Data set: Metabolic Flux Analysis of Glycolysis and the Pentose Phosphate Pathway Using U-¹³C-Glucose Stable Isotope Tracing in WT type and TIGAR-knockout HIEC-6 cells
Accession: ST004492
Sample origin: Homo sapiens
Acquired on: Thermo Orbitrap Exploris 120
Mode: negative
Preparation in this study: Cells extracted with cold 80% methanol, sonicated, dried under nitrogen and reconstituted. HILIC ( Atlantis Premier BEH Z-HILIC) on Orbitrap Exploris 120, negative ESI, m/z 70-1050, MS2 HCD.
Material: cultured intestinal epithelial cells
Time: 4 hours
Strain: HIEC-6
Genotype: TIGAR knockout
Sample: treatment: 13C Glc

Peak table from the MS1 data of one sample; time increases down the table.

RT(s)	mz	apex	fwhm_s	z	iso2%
33	640.2925	2.2e5	4	-	-
33	256.1918	2.1e5	2	-	-
33	335.1478	1.9e5	2	-	-
33	833.5180	1.7e5	3	-	-
33	492.3460	1.7e5	4	-	-
33	287.2228	1.6e5	2	-	-
33	353.0698	1.6e5	2	-	-
33	552.3308	1.8e6	2	1	-
33	436.2833	1.7e6	2	1	-
33	464.3147	1.2e6	2	1	-
33	526.2944	1.1e6	2	1	-
33	462.2991	1.0e6	2	1	-
33	401.0878	5.4e5	2	1	-
33	526.3145	5.3e5	2	1	58
33	636.3495	3.5e5	3	1	-
33	540.3672	3.0e5	2	1	-
33	295.1551	2.3e5	1	-	-
33	450.2991	2.1e5	2	1	-
33	444.2238	1.8e5	2	-	-
33	409.2361	1.5e5	3	-	-
34	498.2627	7.1e5	2	1	-
34	452.2783	6.5e5	2	1	-
34	172.9914	4.7e5	1	-	-
34	94.0298	4.0e5	1	-	-
34	277.0176	4.0e5	1	-	-
34	349.1059	2.9e5	1	-	-
34	450.2627	2.7e5	2	-	-
34	149.0608	2.6e5	1	-	-
34	502.2944	2.5e5	2	1	-
34	181.0506	2.3e5	1	-	-
34	177.0921	2.0e5	1	-	-
34	476.2781	1.9e5	2	-	-
34	129.0921	1.9e5	2	-	-
34	600.2034	1.8e5	1	-	-
34	185.1183	1.7e5	2	-	-
34	514.3247	1.6e5	2	-	-
34	329.1905	1.4e6	1	1	5
34	285.1262	5.3e5	2	1	-
34	134.0472	4.8e5	1	-	-
34	296.0823	2.2e5	1	-	-
34	270.1170	2.2e5	1	-	-
34	221.0819	1.7e5	1	-	-
34	435.2518	1.6e5	3	-	-
34	498.2895	8.4e5	2	1	-
34	342.1014	2.1e5	2	-	-
34	193.0974	1.9e5	1	-	-
34	398.9878	1.8e5	1	-	-
34	158.9391	1.8e6	31	-	-
34	160.9355	1.6e6	7	-	-
34	74.0070	2.0e5	2	-	-
35	192.0489	6.2e5	2	1	-
35	112.9856	4.0e5	2	-	-
35	389.0268	2.4e5	2	-	-
35	380.2208	2.2e5	4	-	-
35	433.0167	2.9e5	2	1	-
35	289.1017	1.7e5	2	1	-
35	163.8403	5.0e5	2	-	-
36	165.8373	4.9e5	2	-	-
36	201.0255	1.7e5	57	-	-
36	112.9856	1.4e6	3	1	-
36	118.9269	2.7e5	4	-	-
36	236.9528	1.5e5	18	-	-
37	146.9660	2.0e5	4	-	-
37	141.0169	1.1e6	9	-	-
37	165.8376	5.2e5	2	-	-
37	114.9341	4.6e5	3	-	-
39	154.9474	2.4e5	30	-	-
39	211.9292	1.6e5	17	-	-
40	190.8592	2.5e5	5	-	-
40	165.8373	8.5e5	4	-	-
40	144.8664	3.6e5	22	-	-
40	167.8344	3.0e5	10	-	-
40	161.9136	2.5e5	7	-	-
41	117.9287	1.1e6	29	-	-
41	304.9790	3.8e5	23	-	-
41	85.0043	3.0e5	15	-	-
41	118.9269	2.9e5	12	-	-
41	172.9579	1.7e5	44	-	-
42	160.9357	1.3e6	1	-	-
42	238.9128	4.3e5	52	-	-
42	114.9341	4.9e5	4	-	-
42	234.9758	1.1e6	1	-	-
43	192.8563	1.7e5	21	-	-
43	160.9356	1.2e6	2	-	-
43	141.0169	9.3e5	9	-	-
44	207.0121	1.8e5	7	-	-
45	146.8634	2.1e5	10	-	-
45	119.9470	1.8e5	6	-	-
45	234.9758	1.1e6	3	-	-
45	165.8373	7.5e5	4	-	-
45	235.9736	1.6e6	5	-	-
45	142.9249	3.4e5	10	-	-
45	190.8593	2.6e5	32	-	-
45	167.8349	2.3e5	2	-	-
46	229.9298	3.0e5	61	-	-
47	163.8403	8.1e5	14	-	-
47	195.9058	3.4e5	59	-	-
47	114.9493	2.7e5	9	-	-
47	101.0608	2.8e5	7	1	-
48	235.9736	1.6e6	2	-	-
48	115.0765	2.0e5	4	-	-
48	168.9896	5.2e5	2	-	-
49	285.1261	2.1e5	7	-	-
50	235.9736	1.6e6	5	-	-
50	165.8373	8.0e5	4	-	-
50	146.8634	2.1e5	20	-	-
50	159.9392	4.7e5	9	-	-
51	371.0594	2.9e5	9	1	-
52	186.8465	2.3e5	1	-	-
52	160.9357	8.0e5	1	-	-
52	129.0557	1.2e6	10	-	-
52	157.9009	8.5e5	1	-	-
52	186.8466	8.0e5	2	-	-
52	168.9893	5.3e5	8	-	-
53	233.8973	1.4e6	2	1	8
53	188.8437	4.9e5	2	-	-
53	213.8656	2.8e5	2	-	-
53	303.9392	2.3e5	2	-	-
53	167.8726	2.1e5	2	-	-
53	174.8840	1.9e5	1	-	-
53	189.9075	1.8e5	1	-	-
53	165.0781	1.7e5	3	-	-
54	165.8373	6.9e5	3	-	-
54	163.8403	6.8e5	4	-	-
54	165.0782	1.8e5	2	-	-
55	118.9269	2.6e5	4	-	-
56	168.0666	1.7e6	1	-	-
56	150.0560	9.9e5	1	-	-
56	146.9660	3.4e5	21	-	-
56	166.0509	3.2e5	1	-	-
56	142.9249	2.8e5	4	-	-
56	114.9493	2.4e5	1	-	-
57	168.9893	5.1e5	5	-	-
57	159.9392	4.5e5	2	-	-
57	114.9341	4.2e5	6	-	-
57	138.0560	2.0e5	2	1	-
58	160.9355	1.1e6	9	-	-
58	118.9269	2.7e5	4	-	-
58	122.0612	2.6e5	4	-	-
58	234.9758	1.1e6	15	-	-
58	166.0510	9.6e5	3	1	-
58	267.9919	3.8e5	4	-	-
58	191.9838	2.2e5	12	-	-
58	249.9813	2.4e5	5	1	-
59	160.9357	1.0e6	1	-	-
59	163.8403	5.8e5	2	-	-
60	165.8373	6.3e5	2	-	-
61	141.0169	1.0e6	9	-	-
61	146.9660	3.4e5	6	-	-
61	142.9249	3.0e5	5	-	-
61	159.9392	4.8e5	3	-	-
61	92.9280	2.1e5	11	-	-
61	191.9838	2.1e5	2	-	-
62	163.8403	7.3e5	4	-	-
62	114.9341	4.1e5	8	-	-
62	119.9470	2.8e5	12	-	-
63	144.8664	3.0e5	13	-	-
63	118.9269	2.6e5	2	-	-
63	235.9737	1.6e6	12	-	-
63	184.0696	3.0e5	1	-	-
63	139.0764	2.7e5	1	-	-
63	153.9816	1.6e5	4	-	-
63	165.8373	7.0e5	5	-	-
63	375.0308	5.3e5	8	1	-
64	159.9392	4.5e5	2	-	-
64	168.9894	5.1e5	6	-	-
64	101.0608	3.1e5	3	1	-
65	99.9258	2.4e5	6	-	-
65	163.8403	5.9e5	2	-	-
65	136.8917	1.2e6	34	-	-
65	217.8539	2.3e5	6	-	-
65	433.0856	2.2e5	3	-	-
65	492.9668	1.5e5	6	-	-
65	203.0866	4.7e5	5	-	-
65	264.9810	4.1e5	4	-	-
65	411.1037	3.0e5	3	1	-
65	452.9742	2.4e5	5	1	-
65	299.0071	2.1e5	4	1	46
66	216.8538	1.1e6	5	-	-
66	389.1218	7.2e5	3	1	-
66	268.0439	4.9e5	4	1	-
66	287.0513	4.7e5	5	1	-
66	300.0051	3.4e5	4	1	-
66	316.8901	2.6e5	7	1	-
66	275.9605	2.5e5	4	-	-
66	263.0069	2.4e5	5	-	-
66	265.0694	1.6e5	4	-	-
66	322.9841	3.4e5	4	-	-
66	73.0295	2.7e5	17	-	-
66	241.0249	2.3e5	4	-	-
66	201.0710	2.1e5	4	1	19
66	438.0265	1.8e5	5	1	-
66	559.1044	1.8e5	3	1	-
66	581.0865	1.7e5	3	-	-
66	202.0788	6.4e5	5	-	-
66	205.0482	4.8e5	4	1	-
66	101.0608	3.9e5	2	-	-
66	117.9287	8.5e5	3	-	-
66	165.8374	5.5e5	1	-	-
66	132.9002	2.0e5	26	-	-
